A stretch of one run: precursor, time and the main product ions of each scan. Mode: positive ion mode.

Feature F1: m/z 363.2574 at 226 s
strong (>30%): 99.110 149.053 194.168 247.089 316.204 331.168 345.104
medium (5-30%): 251.223 262.261 265.164 267.292 274.326 276.249 284.789 318.359 332.347 346.257 347.370 354.119
weak (<5%): 124.098 167.012 177.106 206.156 206.991 220.125 224.142 232.103 260.107 263.107 277.184 279.224 300.193 303.037 327.104 330.088 341.194

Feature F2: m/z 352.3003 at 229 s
strong (>30%): 98.877 137.944 146.184 189.966 235.098 282.171 322.213 324.051

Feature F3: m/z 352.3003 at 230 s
strong (>30%): 282.176 289.235 293.116 294.368 307.309 334.246 335.330
medium (5-30%): 99.087 115.098 135.980 138.170 151.154 153.097 159.176 179.216 180.228 183.097 208.218 224.153 230.106 242.762 247.259 250.253 251.222 255.103 268.179 275.060 277.210 278.194 288.233 291.293 295.072 296.245 316.352 320.030 336.289

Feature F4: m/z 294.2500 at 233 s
strong (>30%): 277.219
medium (5-30%): 139.113 165.129 179.145 249.224 259.208
weak (<5%): 107.087 109.102 121.102 125.097 133.102 135.118 137.097 147.118 149.134 151.114 153.129 231.213 241.197 276.235

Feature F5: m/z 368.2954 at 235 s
strong (>30%): 310.113 327.116 332.372 341.128 350.135 351.192
medium (5-30%): 102.983 125.927 164.118 189.203 192.855 198.150 221.077 222.043 249.250 252.317 279.153 281.061 282.921 294.266 296.267 306.985 308.269 309.041 314.233 318.177 322.312 323.247 324.100 324.921 327.915 333.158 336.286 340.110 352.036 359.306

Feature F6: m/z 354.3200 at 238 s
strong (>30%): 103.076 285.012
medium (5-30%): 119.072 163.134 330.923
weak (<5%): 118.127 137.005 157.841 183.151 218.107 251.920 293.140 293.785 321.919 331.930

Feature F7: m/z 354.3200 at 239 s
strong (>30%): 103.077 175.057 267.068 336.353 337.273
medium (5-30%): 237.081 285.020 294.222 309.340 327.123
weak (<5%): 198.138 205.107 211.080 255.217 268.242 283.295 291.249 293.300 296.693 307.247 308.202 310.174 322.220 325.833 335.259 345.699

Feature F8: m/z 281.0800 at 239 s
strong (>30%): 193.066 219.084 239.129 245.099 263.108 267.118
medium (5-30%): 90.091 123.117 147.046 221.863 237.124 249.154

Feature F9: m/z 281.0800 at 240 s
strong (>30%): 263.169 264.221
medium (5-30%): 116.152 205.159 208.086 209.169 221.218 225.141 237.236 249.213
weak (<5%): 99.073 109.003 147.139 148.848 155.125 161.124 163.185 171.089 193.146 197.178 211.076 218.189 227.217 234.013 235.175 239.183 252.099 264.941

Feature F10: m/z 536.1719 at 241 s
strong (>30%): 149.046 281.054 299.065 415.041
medium (5-30%): 167.057 221.086 223.065 239.096 341.022 344.979 359.031
weak (<5%): 315.823 326.968 355.073 368.863 397.702 435.347

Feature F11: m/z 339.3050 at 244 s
strong (>30%): 276.291 294.231 321.268 322.190
medium (5-30%): 174.926 207.006 239.236 240.232 255.180 259.251 267.312 271.130 279.870 281.120 283.290 285.299 295.260 303.170 307.271 308.217 309.349 311.130 329.838
weak (<5%): 89.118 111.007 167.164 172.179 183.145 197.163 217.201 227.034 253.155 293.313 297.169 302.252 323.100

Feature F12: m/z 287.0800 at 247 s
strong (>30%): 177.118
medium (5-30%): 116.060 225.071 241.132 243.301 269.206 270.027
weak (<5%): 178.019 215.132 216.057 222.968 227.211

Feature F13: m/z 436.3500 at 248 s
strong (>30%): 98.985
medium (5-30%): 150.140 198.225 210.952 212.949 351.300
weak (<5%): 134.093 142.134 186.185 268.912 292.040 302.062 354.172

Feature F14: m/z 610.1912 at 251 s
strong (>30%): 149.046 221.086 239.097 285.012 299.065 355.073
medium (5-30%): 167.057 225.044 267.002 281.053 344.979 400.988 415.037 419.000 515.299
weak (<5%): 248.073 282.989 339.243 341.021 543.802

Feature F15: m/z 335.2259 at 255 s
strong (>30%): 317.262
medium (5-30%): 149.025
weak (<5%): 121.030 200.036 226.985 289.789 332.148

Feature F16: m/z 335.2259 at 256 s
strong (>30%): 205.174 317.236
medium (5-30%): 149.144 223.129 289.210 290.228 304.023 307.058 307.949 318.249
weak (<5%): 147.065 195.229 213.067 233.191 237.276 257.026 275.242 291.152 292.345 293.048 299.764 303.130 313.842 314.878

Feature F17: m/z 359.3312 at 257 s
strong (>30%): 296.264 314.205
medium (5-30%): 278.252 341.327 342.272
weak (<5%): 172.167 315.263 331.207

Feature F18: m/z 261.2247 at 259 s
strong (>30%): 243.247
medium (5-30%): 135.071 149.124 161.117 163.129 173.189 177.134 233.259
weak (<5%): 99.040 133.115 147.115 153.176 159.183 165.113 167.128 175.142 187.214 201.253 215.263 244.139

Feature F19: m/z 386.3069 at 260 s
strong (>30%): 276.312 323.326 341.245
medium (5-30%): 225.257 259.255 292.195 294.306 305.382 321.825 331.187 340.374 368.215 369.161
weak (<5%): 168.857 218.148 270.244 289.125 320.363 326.077 327.355 328.273 342.073 343.860 344.907 350.167 351.035 355.307 367.115 370.153

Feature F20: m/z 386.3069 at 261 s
strong (>30%): 276.275 323.329 341.356
medium (5-30%): 292.341 305.235 322.300 331.092 343.147 368.193 369.279
weak (<5%): 225.238 230.151 259.265 283.330 294.311 297.239 324.009 337.350 338.949 370.044

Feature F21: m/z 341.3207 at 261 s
strong (>30%): 287.225 324.990
medium (5-30%): 158.826 164.979 189.925 267.202 325.989

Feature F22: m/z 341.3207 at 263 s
strong (>30%): 269.226 323.170
medium (5-30%): 183.085 229.215 241.142 294.308 295.300 296.174 297.222 309.231 313.266 324.293 325.136 331.677
weak (<5%): 128.046 131.018 137.118 213.094 247.162 249.183 251.102 257.150 263.287 275.222 279.070 281.176 289.206 301.324 306.135 306.940

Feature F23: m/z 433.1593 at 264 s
strong (>30%): 433.159
medium (5-30%): 147.118 245.000 321.032 377.096
weak (<5%): 91.055 98.985 133.103 151.017 159.082 161.134 163.017 189.166 215.145 223.054 226.989 279.117

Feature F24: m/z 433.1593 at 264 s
strong (>30%): 279.044 320.995 377.094
medium (5-30%): 215.119 222.976 244.936 335.120
weak (<5%): 158.959 226.928 378.062

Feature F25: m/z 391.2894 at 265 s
strong (>30%): 148.975 279.188
medium (5-30%): 166.983 261.144 345.184 346.253 359.093 373.226 374.123
weak (<5%): 278.186 348.334 375.045

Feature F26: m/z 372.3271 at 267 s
strong (>30%): 260.192 309.303 327.262 354.395 355.205 356.064
medium (5-30%): 116.145 129.094 147.051 165.056 180.158 187.144 208.128 237.161 242.248 254.248 263.152 291.271 300.198 326.308 329.357 336.360 345.095 357.056
weak (<5%): 111.076 134.132 241.149 282.212 283.317 296.353 301.056 313.234 323.280 328.244 363.183 363.788

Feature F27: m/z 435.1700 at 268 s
strong (>30%): 322.115 322.946 378.087 379.064
medium (5-30%): 215.098 216.229 222.916 224.050 225.041 228.958 245.058 246.023 247.036 279.120 280.121 281.099 321.026 324.895 377.095 417.160
weak (<5%): 147.162 159.082 160.042 206.077 217.054 227.013 323.767 337.285 360.191 380.054 403.222 418.037

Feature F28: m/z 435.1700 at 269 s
strong (>30%): 322.996 378.109 379.114
medium (5-30%): 216.137 217.230 223.064 224.081 225.066 229.047 244.981 246.029 279.183 280.195 281.138 321.032 322.120 337.273 377.266 380.107 417.243
weak (<5%): 161.159 211.018 215.125 227.014 247.035 323.732 325.066 390.253 418.359

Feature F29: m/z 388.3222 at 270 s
strong (>30%): 332.137
medium (5-30%): 126.901 127.106 133.087 147.847 175.017 261.224 275.073 331.132 371.239 374.882

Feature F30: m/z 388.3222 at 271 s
strong (>30%): 278.212 296.314 332.147 343.229
medium (5-30%): 294.314 325.278 331.010 371.220
weak (<5%): 312.213 333.057 346.690 370.342

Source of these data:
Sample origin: Mus musculus
Mass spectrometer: LTQ Orbitrap Velos
Preparation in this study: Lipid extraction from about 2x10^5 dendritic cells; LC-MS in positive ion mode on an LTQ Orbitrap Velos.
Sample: time: 0 h; material: dendritic cells; method: lipidomics, positive mode, LTQ Orbitrap Velos; treatment: untreated
Data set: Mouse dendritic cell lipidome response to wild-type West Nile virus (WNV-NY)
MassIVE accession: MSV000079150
